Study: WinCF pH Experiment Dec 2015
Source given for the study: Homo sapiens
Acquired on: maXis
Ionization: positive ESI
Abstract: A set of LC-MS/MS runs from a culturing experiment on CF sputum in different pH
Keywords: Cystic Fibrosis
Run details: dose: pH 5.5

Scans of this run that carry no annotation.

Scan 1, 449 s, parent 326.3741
63.9320:9 95.0935:7 109.0993:6 115.0524:9 119.0834:22 120.0861:7 121.1024:8 123.0506:9 125.0988:7 126.9712:7 135.1078:7 147.0817:6 154.9868:6 159.0771:7 159.1022:8 171.0095:7 177.1018:5 177.1600:6 186.2195:51 187.2164:20 189.1248:6 196.1159:6 200.8940:6 203.0893:7 207.1035:6 242.9281:7 243.1109:6 251.0792:6 253.1088:6 270.3187:8 285.1766:7 286.3127:11 287.3427:6 310.3410:6 311.3547:8 326.3736:100

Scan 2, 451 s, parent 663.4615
112.0886:13 133.0847:15 138.0628:17 177.1254:19 184.0718:21 221.1489:13 235.0606:13 239.1409:13 261.1767:14 264.2631:26 265.1498:14 270.3170:22 275.1972:13 281.1420:12 283.1757:13 305.1014:15 308.9697:15 309.1812:13 337.1045:12 337.2812:13 338.1799:14 350.1917:13 366.1390:13 380.2906:12 380.3798:18 390.1188:13 399.1942:14 426.3070:14 479.7546:13 502.4922:14 503.5043:15 520.5049:28 522.3346:13 524.4858:12 661.6047:13 663.4636:100

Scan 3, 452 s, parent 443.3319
101.0597:13 111.0785:12 118.0243:13 119.0806:12 122.0754:12 130.0833:13 149.0238:13 156.0849:11 161.1421:19 171.0646:12 172.0637:13 175.0125:11 182.0966:13 184.0724:20 211.0238:15 213.0763:11 215.1241:12 224.0465:14 236.1559:13 242.0609:12 262.2539:12 274.2382:11 280.2626:11 283.1788:15 285.2164:14 293.1710:11 304.7263:11 306.2204:14 339.2138:15 340.3071:13 352.2256:13 359.1978:18 368.3407:12 424.3148:12 441.3342:13 443.3294:100

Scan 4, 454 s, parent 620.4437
104.1019:29 137.1372:23 155.0042:26 169.1171:30 184.0711:27 184.1360:25 194.1165:27 199.1509:25 204.0821:24 207.0091:24 207.1264:24 237.2267:25 270.3068:38 271.0939:27 271.3100:26 286.3124:23 293.1544:23 293.1816:38 321.2293:38 323.2038:24 325.2169:23 327.2298:29 329.2467:24 337.2048:25 354.2497:28 413.2052:28 429.2061:31 452.3387:24 471.2283:29 477.9714:24 479.3589:44 479.4024:25 481.3827:24 483.3682:40 618.2424:24 620.4402:100

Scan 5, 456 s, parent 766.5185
69.9412:11 106.9423:7 124.9956:13 126.0544:7 132.1023:7 145.0482:8 164.0141:14 184.0710:100 185.0744:30 185.1327:7 204.0794:12 239.2394:8 278.2198:7 282.2766:9 292.3141:7 327.1994:6 328.2229:9 347.3184:7 349.2364:7 372.3275:7 381.1791:8 456.8568:8 467.3672:21 479.3129:8 496.3242:7 507.4077:19 523.4759:9 524.3609:7 589.4837:39 589.5183:7 590.3787:7 590.4752:14 591.3306:7 607.4877:18 608.4683:9 762.5958:12

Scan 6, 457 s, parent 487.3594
97.0301:2 117.0998:2 127.0832:2 132.1000:2 143.0949:2 154.9348:2 156.0751:3 161.0590:2 163.0557:2 164.9357:2 175.0889:2 176.1190:2 184.0712:3 186.8869:2 205.1000:2 213.0272:2 217.0296:2 233.0595:2 287.1169:2 293.1917:2 305.1676:3 309.2478:2 313.1932:2 326.2128:2 331.2155:2 333.9200:2 340.3001:2 347.1998:2 355.2096:2 359.1809:2 370.0601:2 400.1800:2 411.0298:2 415.1511:2 436.2318:2 487.3578:100

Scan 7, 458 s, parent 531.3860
95.0857:13 104.1080:14 120.0655:15 123.1101:13 132.0989:12 135.0754:16 137.1360:13 155.0313:14 171.1161:12 184.0712:25 201.0574:15 213.1142:12 230.1461:14 232.0984:14 265.2632:14 286.3080:20 291.2328:16 293.2020:14 303.2086:13 321.2196:13 341.2837:16 357.2245:14 365.2078:14 369.3262:18 377.2035:14 389.2321:14 418.8330:13 421.0859:13 478.2234:12 478.3339:13 489.1585:13 490.1432:15 502.2767:13 502.3279:16 529.3745:13 531.3908:100

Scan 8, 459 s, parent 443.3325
129.1374:2 140.1049:2 147.0599:2 147.0865:2 157.1424:2 163.0201:2 168.0823:2 169.0136:2 184.0735:2 188.0627:2 219.1786:2 231.2028:2 244.1690:2 245.0644:2 258.0346:2 261.1183:3 262.2446:2 264.1894:2 264.2730:2 265.2794:2 278.2895:2 309.2827:2 311.2787:2 320.3010:2 322.8321:2 326.2307:2 328.1617:2 361.2863:2 368.3323:2 369.3414:2 371.2312:2 393.0931:2 402.2666:2 414.3979:2 424.3423:3 443.3330:100

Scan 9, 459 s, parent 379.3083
90.0523:7 124.9940:10 127.0294:7 133.0866:6 133.1348:9 134.9945:6 135.1124:6 137.1465:8 152.0998:8 171.1160:6 183.0934:6 184.0682:10 184.0928:8 194.1165:5 195.1176:14 203.0807:6 210.1067:8 221.1017:6 239.0980:6 251.1579:5 264.2701:8 293.1645:7 305.2108:8 308.3255:7 319.1280:7 320.2050:6 327.2656:9 331.2173:6 332.1894:6 332.2148:6 334.2979:6 341.1806:6 341.3057:6 363.2198:8 377.3695:6 379.3095:100

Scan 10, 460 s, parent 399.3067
102.1339:6 115.1101:5 121.1003:4 130.1630:4 131.0535:5 133.0570:5 135.1195:4 147.1147:5 165.0956:4 166.0599:5 181.0219:5 184.0751:23 211.1052:6 217.1060:7 232.1351:6 235.1708:5 262.2578:5 264.2621:24 265.2589:4 275.2967:6 285.1668:5 286.3026:4 299.1896:5 311.2894:7 313.2065:4 321.2024:4 331.2007:10 331.2274:5 339.2149:5 343.2195:5 357.2341:6 359.1873:5 361.2264:5 375.1604:5 397.1995:4 399.3069:100

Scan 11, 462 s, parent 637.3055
109.1056:5 144.0741:6 147.1183:5 158.0885:5 160.1221:5 184.0751:11 185.0745:5 217.1207:6 218.0649:5 235.1159:5 252.2779:5 258.2824:5 264.2544:5 286.3026:5 308.2875:5 312.3128:5 337.0238:16 337.2672:5 338.0343:5 339.1793:5 341.3011:6 361.1777:5 393.0821:29 394.0894:7 411.0827:5 469.1223:5 477.3549:5 497.3825:11 498.3886:7 525.1774:22 526.1828:6 528.2039:5 581.2432:100 582.2450:28 583.2488:9 637.3006:15

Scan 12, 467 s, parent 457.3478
104.1100:14 118.0871:13 137.1418:16 141.1398:17 144.0763:12 146.0588:11 156.1338:13 163.0075:11 164.0167:15 168.0793:11 170.0930:13 174.1484:31 180.9577:11 184.0712:24 189.0127:14 202.0839:14 223.0897:12 234.9967:12 245.1423:14 258.0762:14 262.1448:16 264.2616:24 269.1205:12 279.2355:13 280.6957:12 289.6840:20 295.1812:12 325.3099:20 341.3076:20 342.3102:17 384.3490:12 429.3419:12 438.3283:13 439.3500:17 454.8153:12 457.3466:100

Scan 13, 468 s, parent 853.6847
124.9987:12 126.0505:13 164.0090:12 168.0690:16 184.0705:100 186.0743:16 187.0826:17 203.1743:10 204.0831:61 205.0858:10 217.0911:10 272.1101:10 341.2984:15 342.3017:10 366.1359:36 381.2218:11 419.2278:10 429.2677:11 445.2590:12 470.1715:12 504.2300:15 506.4063:11 554.2719:14 573.5413:12 579.5510:12 581.5532:13 582.8339:11 592.5011:15 595.2431:12 629.4887:12 630.5965:11 670.7073:12 717.3747:14 734.5358:14 794.6228:13 810.6672:12

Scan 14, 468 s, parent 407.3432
96.0847:12 109.0930:8 111.1184:8 121.1002:11 123.0814:12 133.0856:10 135.1216:12 150.0985:10 151.1452:9 184.0718:100 185.0747:17 186.1647:8 189.8198:9 195.1236:16 225.0835:8 258.2902:8 264.2614:60 282.0396:10 294.3127:9 295.1838:8 308.7411:11 308.9577:8 312.1597:9 313.2032:10 331.2112:11 339.2228:14 347.1999:8 355.2658:10 365.2420:10 386.2532:9 388.3188:9 400.2556:10 405.2025:9 405.2447:10 405.3286:15 407.3387:14

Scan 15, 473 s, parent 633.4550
104.1028:13 132.0976:11 151.0983:12 162.0494:15 184.0724:33 193.0957:11 198.0553:10 199.1227:11 264.2765:13 267.1801:11 286.3191:21 301.1323:19 302.1639:13 302.2469:10 305.2428:20 306.2310:11 307.1396:13 319.1527:10 321.2444:10 331.2732:11 337.0205:17 343.1995:11 348.2657:10 349.3105:10 353.1994:10 365.1582:10 393.0836:13 409.1696:14 411.1021:11 427.2393:10 495.3855:12 525.1740:22 525.2737:13 581.2447:100 589.1376:11 633.4537:90

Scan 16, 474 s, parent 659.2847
121.1000:13 138.0534:12 144.0761:9 171.1107:11 184.0689:9 197.0493:8 207.0546:10 219.1578:9 264.2646:9 281.2819:9 284.3174:8 286.3038:8 293.2187:9 303.1425:9 306.2343:8 311.1942:9 326.1801:10 337.0146:10 353.2609:9 354.2582:9 359.1655:8 363.2516:12 374.3014:9 379.2870:8 394.0866:12 401.2501:9 429.2096:11 502.4961:17 503.4972:22 520.3825:10 520.5065:13 521.5092:11 544.3518:9 616.6411:9 638.2897:9 659.2874:100

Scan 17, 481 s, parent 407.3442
109.0985:11 129.1397:8 133.0839:13 149.1283:7 151.0987:11 152.0680:8 152.1047:8 157.0975:8 172.1291:8 177.1097:8 179.0755:8 184.0721:100 185.0786:16 186.0817:12 195.1200:31 196.1285:8 250.1193:10 255.2131:8 261.8777:10 264.2680:67 265.2714:16 275.1677:8 290.2107:9 294.2650:9 299.1892:9 300.2493:9 305.2371:9 307.2932:8 331.2050:8 335.2108:9 344.1100:8 360.3083:9 369.2689:9 376.2813:11 405.2695:9 407.3479:10

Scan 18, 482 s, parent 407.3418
97.1027:9 107.0453:10 107.0720:17 133.0847:49 135.1211:12 148.1180:9 151.0930:19 171.1684:12 177.1091:11 184.0715:100 185.0749:21 186.0701:11 187.1074:13 195.1179:73 196.1205:11 255.2517:11 264.2681:88 267.0627:12 278.1209:12 283.0693:11 285.1367:12 295.2006:11 302.2280:10 313.2039:17 327.1763:11 331.1943:11 331.2209:10 337.1999:11 341.2439:11 350.2446:11 356.2001:10 362.2625:10 372.1364:14 405.2376:16 405.3313:11 407.3368:21

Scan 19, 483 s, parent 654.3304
123.0420:7 123.1192:9 124.0850:8 138.0493:9 150.0551:8 181.0821:6 184.0778:7 248.1025:6 263.1281:6 300.2845:7 311.2730:9 314.3350:7 321.2356:8 322.2354:7 323.1796:9 326.2783:7 337.0961:6 352.1263:7 369.2966:8 370.2370:6 382.8937:7 383.2361:6 408.7609:8 464.1101:6 471.2337:6 525.1863:9 525.2664:6 581.2450:100 581.3678:7 582.2446:19 584.3098:8 611.4709:6 637.3113:56 638.3000:54 638.5355:7 640.3050:7

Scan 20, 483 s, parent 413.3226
120.0897:6 125.0057:6 125.1302:7 129.1423:6 132.1118:6 135.1081:5 142.0817:5 156.1376:7 159.0775:8 176.9911:7 177.0652:7 184.0741:38 185.0926:6 204.0996:7 204.1649:6 213.0800:5 217.0905:7 217.1147:5 232.0779:7 244.1790:7 264.2675:6 290.1370:7 295.1907:6 298.2795:9 299.2313:5 313.1936:6 331.2184:6 338.1956:6 338.3383:7 339.2164:6 340.1581:6 341.2442:6 356.3055:8 379.2885:6 407.1829:7 413.3231:100

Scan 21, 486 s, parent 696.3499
101.0559:10 107.0925:9 109.0806:14 113.0611:10 129.0652:10 165.1133:16 166.0880:10 167.1195:10 168.0629:11 184.0688:49 185.0743:13 192.1000:10 248.2367:9 277.1004:10 286.3226:11 337.2415:10 339.2889:10 341.3133:13 353.2455:9 363.2445:11 363.2865:11 367.2853:12 373.1913:11 387.3051:10 393.0776:17 423.3001:10 478.3209:17 536.3721:13 555.2696:11 581.2417:47 582.2461:25 637.3064:22 638.3198:16 659.2875:100 659.5261:11 693.5416:11

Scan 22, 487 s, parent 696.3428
125.0276:14 125.1165:16 155.0065:14 168.0715:13 178.1243:12 184.0720:29 185.0708:17 286.3309:12 296.1161:12 297.1570:12 325.2655:11 325.3982:12 334.1924:13 370.3354:14 378.0688:10 393.0795:12 403.3278:13 410.2965:11 441.2911:13 507.5879:11 509.4080:18 526.2266:11 581.2349:56 582.2431:22 583.2499:14 637.3043:92 638.3010:33 639.3157:37 659.2877:100 659.4061:15 660.2995:11 660.8842:10 677.3255:12 692.5204:12 693.3264:11 693.3630:12

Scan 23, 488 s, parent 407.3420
91.0569:8 95.0510:8 96.0868:6 109.1036:7 121.0982:8 124.0097:6 124.9983:12 147.0843:7 147.1084:6 150.0404:10 152.1148:7 157.0605:6 158.1561:8 182.0757:8 184.0709:58 185.0837:15 193.1210:6 194.9986:6 223.1405:6 262.2515:8 263.1505:8 264.2659:20 265.2736:8 282.1803:7 295.1949:6 313.2003:6 319.1855:6 331.2207:7 336.2040:6 337.1542:6 349.2780:6 358.2403:6 368.3953:10 369.1962:6 391.0784:6 407.3413:100

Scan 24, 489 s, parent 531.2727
103.0521:9 105.0372:13 110.0734:9 118.9140:10 119.0843:100 120.0880:10 121.0654:9 133.0671:33 133.1235:10 134.0656:9 135.0837:16 136.0874:10 138.0562:9 147.1084:10 181.0926:9 186.1460:9 191.1756:10 228.1363:9 235.1354:10 237.1077:12 243.1051:16 249.1994:11 254.2491:12 263.1335:13 263.1987:12 267.1093:10 289.1623:9 291.2010:9 324.2595:13 327.1260:15 331.1546:12 357.1951:11 360.2625:11 386.1602:11 474.3023:10 487.3490:10

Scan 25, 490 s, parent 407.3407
98.1063:6 109.0953:6 179.1822:5 184.0713:36 185.0784:5 186.0774:7 195.1208:5 201.1593:6 204.1789:5 251.0292:5 254.2490:5 264.2641:27 265.2722:13 266.3008:7 280.0837:6 292.3079:10 313.2029:6 314.2040:5 317.1975:6 335.2259:5 336.2641:6 347.2505:5 351.2293:6 359.2924:7 361.2756:5 362.2436:5 363.2431:6 367.2623:5 368.3074:6 369.3841:5 388.3234:5 389.3858:5 392.3413:5 405.2476:8 405.3982:8 407.3421:100

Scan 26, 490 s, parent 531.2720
93.0595:9 98.9824:8 119.0855:100 120.0822:13 121.0610:13 129.0473:10 132.0979:11 133.0639:8 133.1166:10 136.0825:11 165.0777:8 189.1606:12 192.0974:8 193.0077:11 217.1207:9 237.1670:8 258.2682:8 259.2372:8 261.1034:9 263.1266:8 287.1207:9 297.2775:8 314.2183:9 317.2952:8 317.3199:8 319.1072:9 321.2273:10 359.1740:8 365.2122:9 367.3428:8 422.8180:8 439.2813:8 471.2807:9 492.3559:11 529.3423:9 529.5133:9

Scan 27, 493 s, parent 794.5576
112.0425:6 116.0333:6 116.0718:6 151.1087:8 156.1109:7 184.0728:100 185.0716:16 186.0707:16 213.0420:7 244.1134:8 292.1888:6 333.2451:6 335.2659:7 341.2956:6 352.2489:9 368.3455:6 373.3106:6 435.2531:7 460.2801:6 478.3066:7 489.3871:6 495.3974:11 496.4135:9 519.4228:6 535.4373:17 536.4547:22 599.5027:8 617.5086:13 618.5209:8 619.4992:6 636.2209:6 737.5516:6 756.5250:6 777.5564:6 783.5491:7 792.5868:6

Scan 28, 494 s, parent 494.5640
95.0798:9 105.1062:10 110.0710:9 120.0654:13 123.1210:9 140.0695:10 143.1091:13 154.9421:9 164.1005:11 184.0755:8 191.0212:9 199.0609:12 210.1066:8 213.0793:9 218.0615:12 242.2900:8 256.1157:8 270.3086:8 298.2648:9 319.2734:11 322.3499:12 325.2008:10 343.7927:9 386.3623:9 395.1016:10 401.3099:14 419.2519:10 420.3212:10 429.2921:8 433.3133:9 437.2369:8 452.3213:12 457.2900:8 461.4058:8 492.3901:8 494.5617:100

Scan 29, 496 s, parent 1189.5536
184.0765:4 254.1597:3 263.1305:4 307.1211:5 398.2137:3 411.1545:3 411.3883:4 427.0462:4 531.2709:4 531.3693:4 532.2749:11 533.2711:6 534.2970:3 536.2655:3 538.5052:3 548.3157:5 549.3449:4 550.3127:3 553.2544:100 553.3843:4 554.2571:52 554.3813:4 554.4097:4 555.2643:15 556.2790:5 557.2522:4 558.5524:4 569.2263:5 571.2723:3 627.3057:4 735.5917:3 761.5898:4 780.6290:4 852.6921:3 920.3217:5 1036.4879:3

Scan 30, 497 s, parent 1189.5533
119.0775:4 217.1260:3 247.1225:3 279.2252:4 366.1406:3 397.1942:4 449.2737:3 512.1932:7 531.2663:7 532.2719:12 532.6163:4 538.4773:4 550.3705:5 552.2794:3 552.4102:3 552.8729:4 553.0692:5 553.2552:100 553.5800:4 554.2564:49 554.3732:7 555.1984:3 555.2618:18 556.2628:9 569.2473:3 662.2898:3 717.2941:3 759.5883:3 760.5968:4 784.5627:3 808.5623:5 811.6063:3 826.5351:3 850.0873:4 946.8951:5 958.4611:4

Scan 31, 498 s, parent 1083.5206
119.0828:16 133.0589:10 253.1496:10 273.1891:17 397.2087:12 401.1824:16 446.3072:11 447.2872:10 447.3271:12 447.4258:12 448.0736:11 448.3766:10 449.3258:23 449.3658:10 450.3826:10 450.4796:12 451.2774:10 451.3338:25 451.3851:16 453.3237:11 511.1814:12 531.2662:19 531.2770:13 531.2927:16 532.2701:20 536.2653:14 553.2538:100 554.2762:27 555.2627:18 569.2355:10 601.4913:10 637.2830:10 773.5353:16 784.5827:11 809.5970:10 823.6286:12

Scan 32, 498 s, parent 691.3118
125.0009:7 137.1278:5 144.0667:5 162.0925:9 165.0953:6 184.0705:100 185.0669:6 231.0789:8 259.1567:5 280.1597:5 300.0667:7 309.1709:8 344.1837:6 351.4206:7 355.2995:8 364.3535:10 367.1670:5 387.9585:5 389.2400:6 392.3485:6 436.8299:7 467.3866:6 478.2972:5 522.4939:5 547.3900:6 551.5560:6 572.3898:6 643.4158:6 651.3367:5 661.0018:5 672.3661:5 672.5723:5 688.0132:6 688.4513:6 689.4537:6 691.3079:28

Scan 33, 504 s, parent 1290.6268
184.0768:8 349.1551:9 353.1299:8 408.2942:8 581.2375:17 603.4102:8 637.3021:100 637.3746:11 638.3130:49 639.3246:18 654.3324:43 655.3310:22 655.4586:12 656.3380:8 658.9649:11 659.2883:49 659.3446:11 659.4053:8 660.2664:14 660.3024:9 702.4125:8 714.2800:9 760.5844:15 761.6028:8 767.5904:8 839.6363:9 856.7503:8 858.6249:9 908.5468:8 922.6465:8 1038.3018:8 1046.2986:9 1054.4423:9 1060.4670:8 1066.7948:11 1148.7861:15

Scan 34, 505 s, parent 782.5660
104.1040:3 123.0792:3 133.1073:4 138.0536:3 138.0886:3 144.1130:4 146.1381:3 146.9794:14 147.0455:4 151.1501:3 164.9856:3 177.1124:3 182.1237:3 184.0706:100 185.0716:7 186.0735:6 272.1161:3 309.2689:3 361.2676:3 361.3545:3 377.8023:3 389.2990:4 511.5555:3 522.1806:3 577.5151:4 578.5466:3 599.4848:9 599.5179:10 600.4948:5 601.5156:3 639.5954:3 660.2918:3 717.9234:3 723.4924:11 737.4645:3 782.5667:21

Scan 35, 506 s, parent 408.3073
98.9882:12 99.0792:12 121.1024:13 122.0668:12 123.1211:10 125.0007:26 131.0853:13 135.1193:12 138.0279:12 143.0212:12 161.1297:16 166.0687:12 180.0425:11 181.0843:14 182.0862:11 184.0709:100 185.0788:13 187.0038:12 209.9714:13 250.1713:15 251.1801:10 264.2650:72 266.1545:11 268.3026:12 278.9998:13 279.2156:11 292.3012:12 313.2050:14 317.1814:13 323.1931:15 346.2597:12 347.2643:10 355.2135:13 362.2393:12 396.2765:11 406.3549:20

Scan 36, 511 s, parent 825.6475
144.0716:11 154.1490:7 168.0588:10 169.0473:8 184.0716:100 185.0753:15 189.1111:10 202.0736:7 204.0802:17 208.0057:7 217.1088:11 264.2736:9 286.3105:7 333.2992:9 350.8471:9 366.1456:8 371.0858:7 397.3735:7 439.3808:9 459.3291:8 506.2097:10 538.6119:9 553.2632:7 554.2581:20 555.2648:9 644.5007:12 688.6394:8 750.4617:7 756.4041:7 768.5849:8 817.6104:8 822.5480:8 823.5059:9 823.5613:11 823.8181:9 825.6559:20

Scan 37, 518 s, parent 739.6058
167.0295:3 184.0711:48 185.0729:18 186.0765:9 193.1097:3 204.0935:3 210.0867:3 219.1758:3 222.1347:3 225.1075:3 227.1043:3 266.1837:3 284.3313:3 286.3009:3 304.2690:3 310.3116:3 337.1136:3 352.1926:3 361.2667:3 368.2917:3 381.2952:100 381.3700:5 382.2981:25 382.7606:3 383.2957:3 384.3041:4 388.3896:3 423.3342:4 437.4411:3 481.4199:3 511.3035:3 558.6099:3 682.4779:7 683.4756:8 684.5012:3 736.5688:4

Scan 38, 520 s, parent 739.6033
125.0074:3 126.0527:3 153.1581:3 168.0636:4 181.1108:4 184.0698:68 185.0744:8 186.0749:11 204.0836:3 245.1077:3 250.1693:3 256.9880:3 300.0354:3 353.3009:3 361.2708:3 377.3052:4 381.2945:100 382.2963:22 383.1684:4 385.2311:5 393.2976:3 439.2092:3 445.3256:3 462.3070:3 467.3130:3 495.3188:3 537.5242:4 558.4810:3 590.5808:3 599.5131:4 600.5016:3 621.4387:3 682.4742:6 683.4998:5 735.5736:7 737.5790:3

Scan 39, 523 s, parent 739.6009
54.0331:5 101.8968:5 146.9827:6 163.1140:6 184.0706:100 185.0740:28 186.0725:5 203.0580:5 246.0955:5 248.1549:5 262.7759:6 287.3121:8 311.1418:5 319.8492:5 335.2604:6 339.2886:5 381.2968:87 381.8391:5 382.3008:32 383.3092:9 385.2394:5 402.2465:5 464.8199:5 469.2880:5 510.1798:5 558.4948:7 582.4449:4 602.5793:5 603.5411:5 620.5841:5 682.4766:21 683.4911:20 683.6034:7 684.4924:8 735.5002:5 735.5972:5

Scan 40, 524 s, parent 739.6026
95.0840:7 105.1126:6 124.9990:6 145.1236:6 146.9783:6 184.0717:88 184.1255:6 185.0715:31 186.0750:21 187.1401:7 213.1582:6 229.9295:5 264.2593:7 338.1114:6 373.2869:7 381.2059:7 381.2959:100 382.2976:48 382.3656:6 383.3079:9 384.2523:5 385.2299:9 388.2648:6 423.3421:6 497.3543:7 536.5110:5 553.4496:6 554.5211:6 558.4962:7 560.5012:6 599.5104:9 682.4802:23 683.4850:12 720.3236:5 735.5530:6 736.5637:9
